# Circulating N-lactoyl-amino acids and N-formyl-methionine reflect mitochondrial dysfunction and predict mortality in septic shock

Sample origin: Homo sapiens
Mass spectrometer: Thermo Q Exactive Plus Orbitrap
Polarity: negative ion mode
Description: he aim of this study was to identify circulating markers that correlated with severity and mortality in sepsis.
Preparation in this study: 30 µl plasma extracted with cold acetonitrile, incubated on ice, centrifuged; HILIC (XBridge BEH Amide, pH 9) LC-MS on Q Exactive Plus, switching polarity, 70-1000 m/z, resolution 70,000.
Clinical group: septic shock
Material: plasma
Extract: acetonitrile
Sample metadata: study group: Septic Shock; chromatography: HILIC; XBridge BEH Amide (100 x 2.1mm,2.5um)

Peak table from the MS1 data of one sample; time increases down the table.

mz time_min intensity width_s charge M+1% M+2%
152.996 2.65 4.8e4 12 - - -
473.167 2.67 3.6e5 8 1 21 -
210.044 2.67 3.5e5 12 - - -
495.149 2.67 2.7e5 10 - - -
87.006 2.67 2.7e5 12 - - -
87.036 2.67 2.5e5 8 - - -
92.291 2.67 2.3e5 18 - - -
192.115 2.67 2.0e5 16 - - -
763.307 2.67 1.9e5 20 - - -
391.042 2.67 1.5e5 17 - - -
213.017 2.67 1.2e5 13 - - -
250.109 2.67 6.8e4 12 - - -
123.045 2.67 6.8e4 24 - - -
144.111 2.67 6.0e4 17 - - -
511.219 2.67 6.0e4 12 - - -
171.066 2.67 5.6e4 16 - - -
588.194 2.67 5.0e4 10 - - -
82.149 2.69 6.3e5 12 - - -
82.261 2.69 2.3e5 11 - - -
82.148 2.69 1.5e5 13 - - -
203.129 2.69 8.4e4 18 - - -
260.114 2.69 8.3e4 13 - - -
137.036 2.69 6.4e4 19 - - -
82.372 2.69 5.6e4 7 - - -
158.939 2.69 4.7e4 30 - - -
158.046 2.69 4.6e4 13 - - -
87.000 2.69 4.3e4 13 - - -
165.092 2.71 1.1e5 22 - - -
122.037 2.71 5.9e4 8 - - -
349.243 2.71 4.9e4 13 - - -
98.967 2.71 4.3e4 8 - - -
143.108 2.73 5.8e5 23 - - -
368.916 2.73 1.9e5 12 - - -
117.060 2.73 1.7e5 19 - - -
265.057 2.73 1.4e5 7 - - -
227.087 2.73 1.4e5 17 - - -
96.970 2.73 1.1e5 10 - - -
125.024 2.73 7.2e4 8 - - -
173.009 2.73 6.7e4 15 - - -
102.038 2.73 5.5e4 17 - - -
